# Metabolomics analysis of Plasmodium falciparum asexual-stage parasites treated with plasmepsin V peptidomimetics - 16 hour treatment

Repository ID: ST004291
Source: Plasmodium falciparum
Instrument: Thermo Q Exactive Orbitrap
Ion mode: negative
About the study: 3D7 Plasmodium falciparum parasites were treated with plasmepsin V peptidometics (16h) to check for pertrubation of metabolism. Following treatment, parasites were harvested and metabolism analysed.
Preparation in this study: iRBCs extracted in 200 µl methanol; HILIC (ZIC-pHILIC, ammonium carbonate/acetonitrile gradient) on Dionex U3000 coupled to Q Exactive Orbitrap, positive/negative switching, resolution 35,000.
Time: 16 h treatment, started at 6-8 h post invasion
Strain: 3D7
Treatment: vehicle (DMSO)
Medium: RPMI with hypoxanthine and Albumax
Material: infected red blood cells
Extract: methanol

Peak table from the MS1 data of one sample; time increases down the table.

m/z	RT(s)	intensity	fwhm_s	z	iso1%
506.815	925	7.4e4	14	-	-
646.727	925	6.2e4	13	-	-
420.771	925	4.8e4	14	-	-
300.870	926	2.3e5	13	-	-
268.947	926	1.4e5	13	-	-
620.683	926	1.1e5	12	-	-
440.771	926	1.0e5	50	-	-
171.041	926	7.0e4	11	-	-
452.857	926	6.2e4	9	-	-
782.642	926	5.6e4	11	-	-
527.364	926	5.2e4	9	-	-
300.194	926	4.8e4	7	-	-
582.727	927	1.6e5	13	-	-
170.970	927	1.5e5	13	-	-
546.770	927	8.9e4	12	-	-
176.936	927	8.5e4	18	-	-
758.601	927	5.6e4	9	-	-
484.769	927	5.2e4	8	-	-
697.645	927	4.9e4	7	-	-
115.076	927	4.9e4	9	-	-
482.771	928	1.5e5	13	-	-
190.892	928	1.3e5	13	-	-
126.980	928	6.8e4	10	-	-
406.860	928	6.2e4	8	-	-
307.115	929	1.9e5	15	-	-
338.988	929	1.7e5	10	-	-
376.945	929	1.7e5	10	-	-
138.942	929	1.7e5	100	-	-
272.838	929	1.3e5	16	-	-
199.909	929	1.2e5	53	-	-
526.361	929	1.1e5	11	-	-
141.974	929	1.1e5	15	-	-
174.924	929	1.1e5	54	-	-
644.729	929	9.8e4	15	-	-
117.019	929	8.6e4	13	-	-
362.861	929	8.5e4	34	-	-
306.903	929	7.3e4	9	-	-
384.813	929	6.1e4	10	-	-
134.926	929	5.3e4	14	-	-
382.815	930	1.7e5	14	-	-
224.166	930	1.4e5	146	-	-
276.854	930	1.0e5	63	-	-
160.975	930	9.6e4	13	-	-
682.686	930	8.3e4	16	-	-
302.867	930	7.9e4	11	-	-
236.886	930	6.9e4	30	-	-
744.686	930	6.7e4	14	-	-
720.642	930	5.7e4	14	-	-
820.597	930	5.5e4	17	-	-
520.725	931	9.2e4	14	-	-
236.829	931	4.7e4	13	-	-
242.895	932	2.0e5	60	-	-
544.771	932	1.7e5	16	-	-
160.968	932	7.9e4	5	-	-
234.882	932	6.9e4	14	-	-
528.728	932	5.0e4	11	-	-
293.831	932	4.8e4	11	-	-
261.909	934	1.1e5	27	-	-
134.970	934	1.0e5	83	-	-
358.800	934	8.3e4	61	-	-
262.903	935	3.0e5	59	-	-
340.814	935	1.3e5	47	-	-
276.066	935	1.2e5	13	-	-
334.126	935	1.0e5	13	-	-
222.885	935	5.6e4	11	-	-
212.044	936	1.7e5	12	-	-
337.821	936	1.4e5	47	-	-
184.986	936	1.4e5	14	-	-
575.686	936	1.0e5	48	-	-
268.011	936	5.9e4	12	-	-
375.776	936	5.9e4	10	-	-
241.948	937	9.8e4	14	-	-
586.709	937	7.0e4	19	-	-
131.083	938	2.5e5	13	-	-
432.738	938	1.9e5	54	-	-
486.752	938	9.6e4	7	-	-
441.860	938	6.0e4	12	-	-
335.870	938	5.0e4	6	-	-
116.945	938	2.0e5	8	-	-
162.954	938	1.8e5	83	-	-
330.204	938	1.2e5	16	-	-
650.598	938	1.2e5	54	-	-
782.543	938	1.2e5	19	1	66
116.977	938	1.1e5	3	-	-
141.991	938	9.5e4	15	-	-
155.919	938	8.9e4	48	-	-
479.816	938	8.7e4	12	-	-
341.904	938	6.5e4	13	-	-
700.688	938	6.4e4	11	-	-
800.644	938	5.7e4	14	-	-
402.815	938	5.5e4	8	-	-
594.661	938	5.0e4	6	-	-
990.423	938	4.7e4	16	-	-
476.728	939	2.3e5	47	-	-
676.643	939	2.0e5	54	-	-
240.857	939	1.6e5	59	-	-
279.904	939	1.6e5	13	-	-
160.926	939	1.5e5	5	-	-
605.687	939	8.6e4	11	-	-
299.865	939	8.2e4	21	-	-
154.893	939	5.5e4	9	-	-
712.600	940	1.9e5	25	-	-
98.949	940	1.8e5	58	-	-
505.730	940	1.1e5	13	-	-
197.958	940	1.1e5	13	-	-
379.860	940	1.0e5	16	-	-
852.512	940	7.3e4	19	-	-
173.003	940	6.0e4	11	-	-
914.512	940	5.5e4	17	-	-
230.015	940	5.0e4	10	-	-
898.599	940	5.0e4	18	-	-
598.731	941	2.1e5	51	-	-
736.644	941	2.0e5	25	1	32
714.598	941	1.3e5	26	-	-
698.689	941	1.1e5	42	-	-
798.646	941	7.2e4	27	-	-
587.708	941	7.1e4	14	1	58
725.620	941	6.9e4	7	-	-
394.781	941	6.5e4	7	-	-
417.816	941	5.4e4	9	-	-
456.751	941	5.3e4	5	-	-
247.034	942	2.2e5	12	-	-
555.708	942	9.4e4	16	-	-
678.641	942	6.1e4	15	-	-
614.641	943	1.6e5	24	-	-
486.752	943	1.3e5	6	-	-
97.984	943	1.2e5	8	-	-
606.685	943	9.3e4	18	-	-
850.514	943	9.3e4	27	-	-
814.554	943	9.1e4	20	-	-
239.863	943	8.0e4	36	-	-
888.471	943	7.9e4	14	-	-
540.727	943	7.0e4	23	-	-
607.685	943	5.9e4	12	-	-
640.685	943	5.7e4	12	-	-
557.707	943	5.0e4	9	-	-
576.685	944	1.6e5	49	-	-
116.951	944	1.6e5	53	-	-
118.964	944	1.6e5	79	-	-
392.784	944	1.3e5	49	-	-
774.602	944	1.1e5	26	-	-
160.936	944	1.1e5	59	-	-
437.777	944	9.9e4	46	-	-
160.960	944	9.7e4	42	-	-
637.688	944	9.5e4	25	-	-
506.729	944	7.5e4	12	-	-
475.731	944	6.8e4	28	-	-
626.664	944	5.2e4	12	-	-
613.644	944	4.7e4	8	-	-
638.686	945	2.3e5	55	-	-
514.683	945	2.2e5	24	-	-
500.772	945	1.2e5	50	-	-
652.597	945	1.1e5	18	-	-
675.645	945	9.9e4	20	-	-
812.558	945	9.7e4	18	-	-
524.710	945	9.2e4	13	-	-
874.558	945	8.4e4	9	1	56
838.601	945	8.0e4	25	-	-
655.667	945	6.9e4	16	-	-
354.826	945	6.4e4	10	-	-
526.707	945	5.8e4	11	-	-
434.737	945	5.4e4	25	-	-
574.686	946	2.7e5	51	-	-
117.963	946	2.1e5	98	-	-
600.729	946	1.1e5	28	-	-
706.644	946	8.8e4	11	1	62
750.556	946	8.1e4	23	-	-
487.751	946	6.9e4	16	-	-
694.622	946	6.2e4	13	-	-
593.667	946	5.4e4	16	-	-
518.751	946	4.9e4	9	-	-
806.599	946	4.9e4	15	-	-
568.730	946	4.8e4	6	-	-
624.667	947	7.9e4	25	-	-
378.770	947	7.6e4	33	-	-
455.751	947	6.8e4	11	-	-
705.645	947	6.5e4	5	-	-
516.682	947	6.3e4	6	-	-
236.900	947	5.8e4	11	-	-
756.623	947	5.5e4	12	-	-
618.709	947	5.0e4	8	-	-
193.124	947	4.7e4	6	-	-
738.643	948	1.4e5	26	-	-
776.599	948	9.6e4	21	-	-
105.936	948	5.4e4	18	-	-
790.509	948	4.7e4	8	-	-
744.601	948	4.7e4	14	-	-
612.643	949	2.4e5	26	-	-
256.870	949	1.3e5	52	-	-
656.665	949	1.1e5	16	1	48
625.665	949	1.0e5	15	-	-
556.707	949	9.2e4	6	-	-
568.653	949	7.5e4	20	-	-
890.468	949	7.0e4	12	-	-
912.514	949	6.3e4	18	-	-
752.555	949	6.2e4	18	-	-
116.974	950	2.2e5	10	-	-
160.973	950	1.5e5	7	-	-
836.602	950	1.1e5	33	-	-
525.707	950	1.0e5	20	-	-
269.088	950	9.0e4	14	-	-
775.603	950	5.7e4	7	-	-
154.938	950	5.0e4	5	-	-
116.968	951	1.4e5	37	-	-
160.929	951	1.1e5	10	-	-
160.964	951	1.0e5	77	-	-
284.268	951	5.8e4	14	-	-
567.732	951	5.0e4	3	-	-
179.929	952	6.5e4	4	-	-
743.606	952	5.7e4	5	-	-
434.890	952	5.3e4	14	-	-
724.626	953	5.5e4	7	-	-
592.678	953	4.7e4	8	-	-
644.648	954	5.7e4	5	-	-
611.659	954	4.7e4	4	-	-
116.946	955	1.6e5	14	-	-
750.571	955	7.6e4	3	-	-
170.970	955	5.8e4	8	-	-
542.698	955	5.0e4	5	1	45
472.845	955	5.0e4	5	-	-
160.925	956	1.0e5	14	-	-
672.664	956	1.0e5	11	-	-
116.977	956	8.2e4	13	-	-
748.581	956	8.0e4	10	-	-
160.968	956	7.3e4	10	-	-
848.539	956	6.0e4	7	-	-
274.913	956	5.9e4	13	-	-
89.024	956	5.4e4	10	-	-
334.935	957	8.3e4	13	-	-
246.900	957	7.4e4	5	-	-
312.869	957	6.3e4	13	-	-
570.825	957	5.8e4	10	-	-
650.614	957	5.4e4	3	-	-
303.095	957	5.4e4	11	-	-
786.543	957	5.3e4	7	-	-
239.140	957	4.9e4	8	-	-
519.052	958	1.0e5	7	-	-
372.890	958	6.6e4	12	-	-
468.714	958	6.2e4	23	-	-
714.479	958	5.2e4	6	-	-
410.749	959	2.6e5	49	-	-
330.802	959	1.8e5	17	-	-
296.978	959	1.5e5	12	-	-
396.934	959	1.5e5	14	-	-
412.748	959	1.1e5	41	-	-
434.794	959	1.0e5	21	-	-
208.903	959	6.4e4	13	-	-
233.103	959	5.4e4	12	-	-
236.957	960	1.7e5	13	-	-
116.969	960	1.3e5	25	-	-
502.692	960	1.2e5	16	-	-
568.845	960	8.4e4	7	-	-
622.615	960	6.2e4	13	-	-
143.035	960	6.1e4	14	-	-
157.941	960	4.8e4	7	-	-
342.880	960	4.8e4	8	-	-
644.759	960	4.7e4	9	-	-
310.812	961	2.3e5	13	-	-
374.793	961	2.2e5	22	-	-
432.911	961	1.9e5	12	-	-
620.616	961	1.5e5	15	-	-
470.867	961	1.4e5	11	-	-
656.592	961	1.4e5	12	-	-
492.932	961	1.2e5	8	-	-
213.908	961	8.8e4	13	-	-
131.035	961	8.4e4	9	-	-
530.888	961	8.2e4	11	-	-
113.024	961	8.1e4	15	-	-
684.598	961	7.8e4	32	-	-
538.669	961	7.6e4	14	-	-
820.531	961	6.9e4	18	-	-
720.574	961	6.8e4	6	-	-
484.701	961	6.3e4	8	-	-
606.800	961	6.1e4	9	-	-
317.147	961	6.0e4	12	-	-
290.849	961	5.4e4	8	-	-
235.170	961	5.3e4	4	-	-
169.098	961	4.9e4	29	-	-
454.977	961	4.8e4	8	-	-
214.892	961	2.5e5	10	-	-
178.916	961	1.8e5	16	-	-
508.726	961	1.7e5	17	-	-
234.899	961	1.3e5	11	-	-
154.934	961	1.1e5	11	-	-
292.923	961	1.1e5	9	-	-
474.753	961	9.1e4	15	-	-
366.779	961	7.1e4	13	-	-
448.725	961	7.1e4	18	-	-
504.690	961	6.1e4	16	-	-
506.745	961	4.8e4	7	-	-
364.781	962	2.2e5	14	-	-
444.747	962	2.2e5	12	-	-
482.703	962	2.0e5	11	-	-
136.924	962	2.0e5	15	-	-
580.680	962	1.6e5	10	-	-
254.846	962	1.6e5	11	-	-
236.881	962	1.4e5	22	-	-
582.658	962	1.2e5	13	-	-
504.768	962	9.8e4	10	-	-
98.974	962	9.7e4	13	-	-
466.812	962	9.4e4	8	-	-
208.894	962	8.6e4	15	-	-
544.701	962	8.3e4	14	-	-
792.527	962	8.1e4	6	-	-
716.611	962	7.7e4	8	-	-
830.483	962	7.5e4	12	-	-
658.588	962	7.4e4	10	-	-
678.656	962	7.1e4	6	-	-
428.856	962	7.1e4	7	-	-
756.561	962	6.2e4	9	-	-
782.574	962	5.9e4	20	-	-
370.834	962	5.7e4	5	-	-
490.307	962	5.7e4	4	-	-
325.185	962	5.6e4	70	-	-
272.854	962	5.0e4	11	-	-
406.791	963	3.0e5	10	-	-
446.724	963	2.2e5	16	-	-
546.681	963	1.7e5	25	-	-
618.636	963	1.5e5	12	-	-
542.724	963	1.3e5	9	-	-
550.659	963	9.8e4	36	1	56
334.838	963	9.7e4	18	-	-
152.927	963	8.5e4	17	-	-
410.770	963	8.3e4	10	-	-
713.475	963	8.0e4	20	-	-
290.804	963	7.4e4	11	-	-
311.169	963	6.3e4	15	-	-
640.701	963	5.8e4	6	-	-
384.771	963	5.6e4	12	-	-
754.571	964	8.6e4	11	-	-
256.864	964	8.5e4	12	-	-
856.507	964	8.0e4	15	-	-
174.918	965	8.5e4	13	-	-
858.497	965	6.7e4	11	-	-
996.408	965	5.7e4	10	-	-
958.448	965	4.9e4	15	-	-
715.474	965	4.8e4	4	-	-
261.137	965	4.7e4	17	-	-
134.047	967	1.4e5	22	-	-
822.522	967	6.8e4	9	-	-
612.659	967	6.7e4	9	-	-
512.708	967	6.3e4	12	-	-
119.050	967	5.6e4	6	-	-
584.637	968	1.2e5	33	-	-
466.716	968	1.2e5	50	-	-
784.555	968	9.3e4	15	1	35
160.935	968	7.9e4	28	-	-
597.656	968	5.5e4	12	-	-
193.035	968	4.8e4	13	-	-
572.707	969	1.6e5	44	-	-
648.620	969	1.0e5	45	-	-
586.637	969	7.0e4	28	-	-
922.471	969	5.5e4	19	-	-
652.607	969	4.9e4	13	-	-
629.650	969	4.9e4	4	-	-
646.640	970	7.9e4	30	-	-
886.498	970	6.4e4	20	-	-
560.687	970	5.4e4	13	-	-
722.563	971	5.0e4	17	-	-
116.974	972	1.2e5	9	-	-
160.973	972	7.5e4	11	-	-
424.966	972	4.9e4	15	-	-
510.704	973	1.6e5	68	-	-
326.989	973	5.5e4	11	-	-
786.547	974	6.7e4	27	-	-
746.597	974	6.6e4	42	-	-
748.581	975	1.1e5	41	-	-
191.056	976	1.4e5	15	-	-
672.665	976	1.2e5	49	1	27
116.952	976	9.5e4	26	-	-
848.539	977	5.3e4	11	-	-
523.719	977	5.1e4	43	-	-
698.689	977	4.7e4	19	-	-
660.645	978	6.5e4	5	-	-
710.622	979	1.1e5	49	1	44
714.601	979	4.9e4	43	-	-
260.125	979	4.9e4	16	-	-
116.952	980	6.5e4	31	-	-
738.643	980	4.8e4	21	-	-
592.678	980	4.8e4	9	-	-
512.685	981	1.4e5	39	-	-
598.732	981	7.7e4	40	-	-
116.945	982	1.1e5	5	-	-
574.688	982	1.1e5	41	1	35
116.976	982	1.0e5	4	-	-
160.926	982	8.1e4	5	-	-
505.734	982	5.6e4	14	-	-
642.659	982	4.9e4	24	-	-
676.644	983	7.2e4	39	-	-
269.088	984	2.0e5	16	1	12
612.645	984	1.1e5	35	-	-
538.728	984	1.0e5	50	-	-
686.583	984	5.1e4	14	-	-
542.699	984	5.0e4	21	-	-
812.564	984	5.0e4	20	-	-
650.611	985	6.2e4	44	-	-
636.688	986	1.5e5	45	1	21
548.660	986	1.5e5	51	-	-
674.648	986	1.3e5	44	-	-
610.664	986	1.1e5	60	1	45
